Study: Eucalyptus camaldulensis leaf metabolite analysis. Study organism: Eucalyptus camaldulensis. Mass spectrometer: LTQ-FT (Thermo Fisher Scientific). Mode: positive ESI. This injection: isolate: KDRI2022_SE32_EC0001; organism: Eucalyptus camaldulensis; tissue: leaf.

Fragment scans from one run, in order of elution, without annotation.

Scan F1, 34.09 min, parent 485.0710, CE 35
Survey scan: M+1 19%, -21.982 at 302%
m/z:
309.041
I:
100

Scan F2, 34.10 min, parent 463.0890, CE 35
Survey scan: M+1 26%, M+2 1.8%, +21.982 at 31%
m/z:
287.080
I:
100

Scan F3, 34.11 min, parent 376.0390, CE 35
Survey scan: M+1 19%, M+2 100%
m/z:
307.971
I:
100

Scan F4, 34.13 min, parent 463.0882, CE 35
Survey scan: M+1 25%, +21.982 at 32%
m/z:
287.123
I:
100

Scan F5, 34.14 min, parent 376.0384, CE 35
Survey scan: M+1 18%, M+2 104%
m/z:
307.955
I:
100

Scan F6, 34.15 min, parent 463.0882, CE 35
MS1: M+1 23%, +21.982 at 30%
m/z:
287.107
I:
100

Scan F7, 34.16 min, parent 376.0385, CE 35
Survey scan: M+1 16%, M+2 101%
m/z:
307.982
I:
100

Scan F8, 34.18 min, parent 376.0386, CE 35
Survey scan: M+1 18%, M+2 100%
m/z:
307.975
I:
100

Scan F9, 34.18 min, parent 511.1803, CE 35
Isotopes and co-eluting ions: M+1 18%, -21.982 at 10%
m/z:
497.255, 496.195, 495.140, 481.289, 478.139, 465.094, 421.124, 408.199, 394.248, 393.205, 392.357, 391.168, 377.115, 375.142, 305.116, 287.153
I:
15, 100, 11, 8, 7, 7, 5, 6, 7, 34, 4, 18, 9, 10, 10, 18

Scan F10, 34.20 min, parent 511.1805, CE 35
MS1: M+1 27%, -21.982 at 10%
m/z:
497.287, 496.207, 495.095, 493.241, 481.034, 478.192, 467.263, 465.116, 450.067, 408.204, 394.265, 393.057, 391.075, 377.226, 375.172, 305.226, 287.136
I:
15, 100, 8, 5, 7, 9, 4, 7, 5, 6, 5, 37, 14, 7, 6, 9, 16

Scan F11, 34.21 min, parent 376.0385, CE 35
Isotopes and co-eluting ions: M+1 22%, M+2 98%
m/z:
307.990
I:
100

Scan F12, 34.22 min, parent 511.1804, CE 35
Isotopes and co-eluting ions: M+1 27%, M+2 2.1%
m/z:
497.246, 496.200, 495.243, 481.254, 479.202, 478.134, 465.224, 421.277, 408.149, 393.088, 391.261, 376.988, 375.169, 349.221, 305.247, 287.187
I:
17, 100, 7, 8, 4, 9, 5, 5, 4, 40, 11, 5, 7, 5, 12, 17

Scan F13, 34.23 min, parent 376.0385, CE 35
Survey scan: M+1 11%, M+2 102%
m/z:
307.945
I:
100

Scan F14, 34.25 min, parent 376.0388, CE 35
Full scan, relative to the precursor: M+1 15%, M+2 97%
m/z:
307.984
I:
100

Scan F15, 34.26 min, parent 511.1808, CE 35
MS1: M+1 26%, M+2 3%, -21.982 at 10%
m/z:
497.206, 496.200, 495.343, 493.196, 481.038, 478.265, 465.266, 421.190, 408.226, 403.153, 394.222, 393.055, 391.094, 377.175, 375.177, 349.268, 305.233, 287.175
I:
14, 100, 11, 9, 6, 11, 8, 5, 5, 5, 6, 35, 13, 9, 9, 5, 9, 14

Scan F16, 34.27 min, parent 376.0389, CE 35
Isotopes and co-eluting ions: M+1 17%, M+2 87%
m/z:
307.954
I:
100

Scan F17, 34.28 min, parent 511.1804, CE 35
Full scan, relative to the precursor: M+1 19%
m/z:
497.241, 496.188, 495.328, 493.071, 481.156, 478.179, 467.185, 465.225, 421.175, 408.173, 394.149, 393.119, 391.169, 377.188, 375.153, 305.171, 287.160
I:
13, 100, 15, 8, 7, 10, 5, 11, 8, 8, 6, 37, 14, 10, 6, 13, 14

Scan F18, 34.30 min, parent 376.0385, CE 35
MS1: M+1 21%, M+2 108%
m/z:
307.997
I:
100

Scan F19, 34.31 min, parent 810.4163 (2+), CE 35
m/z:
1222.534, 1221.581, 1165.575, 1164.545, 1065.484, 994.485, 793.569, 788.107, 737.459, 736.584, 722.972, 722.370, 680.951, 680.050, 666.100
I:
5, 7, 11, 18, 9, 4, 8, 19, 7, 100, 7, 7, 5, 55, 15

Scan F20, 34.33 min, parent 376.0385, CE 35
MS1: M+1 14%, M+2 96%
m/z:
307.973
I:
100

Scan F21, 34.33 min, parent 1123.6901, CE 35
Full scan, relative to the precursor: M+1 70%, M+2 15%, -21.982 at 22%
m/z:
1105.660, 1065.637, 1037.656, 994.619
I:
24, 100, 4, 7

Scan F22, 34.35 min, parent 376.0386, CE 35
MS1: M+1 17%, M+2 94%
m/z:
307.953
I:
100

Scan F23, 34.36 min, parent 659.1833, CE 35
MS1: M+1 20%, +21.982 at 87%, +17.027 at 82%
m/z:
641.123, 629.322, 623.186, 615.217, 539.243, 513.362, 507.242, 506.362, 505.087, 497.392, 489.263, 479.259, 475.209, 459.326, 447.014, 445.109, 301.021, 234.995
I:
100, 18, 20, 32, 13, 15, 83, 14, 86, 42, 87, 52, 16, 17, 36, 34, 53, 12

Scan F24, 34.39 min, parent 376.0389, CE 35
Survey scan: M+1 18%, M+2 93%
m/z:
307.964
I:
100

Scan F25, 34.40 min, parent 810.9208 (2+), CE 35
m/z:
1222.617, 1221.569, 1165.557, 1164.531, 1065.478, 994.422, 793.237, 788.519, 787.895, 737.402, 736.582, 727.801, 723.146, 722.456, 680.947, 680.056, 666.040, 659.144
I:
4, 7, 10, 16, 9, 4, 8, 9, 11, 9, 100, 5, 6, 9, 4, 54, 15, 6

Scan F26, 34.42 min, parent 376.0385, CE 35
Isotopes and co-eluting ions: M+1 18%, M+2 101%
m/z:
307.954
I:
100

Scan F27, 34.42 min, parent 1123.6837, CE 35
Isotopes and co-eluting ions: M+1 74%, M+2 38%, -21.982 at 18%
m/z:
1105.658, 1065.625, 1037.649, 994.579
I:
24, 100, 4, 7

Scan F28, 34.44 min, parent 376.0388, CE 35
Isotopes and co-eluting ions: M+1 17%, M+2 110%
m/z:
307.995
I:
100

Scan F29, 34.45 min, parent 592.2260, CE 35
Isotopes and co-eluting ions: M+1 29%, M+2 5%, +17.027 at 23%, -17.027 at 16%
m/z:
575.345, 574.326, 573.315, 559.984, 555.421, 531.417, 517.327, 465.225, 430.189, 429.246, 423.116, 413.194, 411.348, 409.242, 381.241, 369.203, 367.218, 350.875
I:
34, 40, 100, 8, 32, 7, 13, 7, 8, 19, 13, 7, 15, 8, 28, 32, 8, 8

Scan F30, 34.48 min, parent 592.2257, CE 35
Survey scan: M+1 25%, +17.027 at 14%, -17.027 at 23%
m/z:
576.923, 575.384, 574.278, 573.382, 555.404, 546.163, 517.329, 471.371, 453.459, 430.279, 429.233, 413.495, 391.389, 387.328, 381.224, 370.250, 369.146, 355.265
I:
11, 46, 46, 100, 27, 10, 30, 13, 11, 24, 29, 8, 8, 10, 46, 31, 32, 11
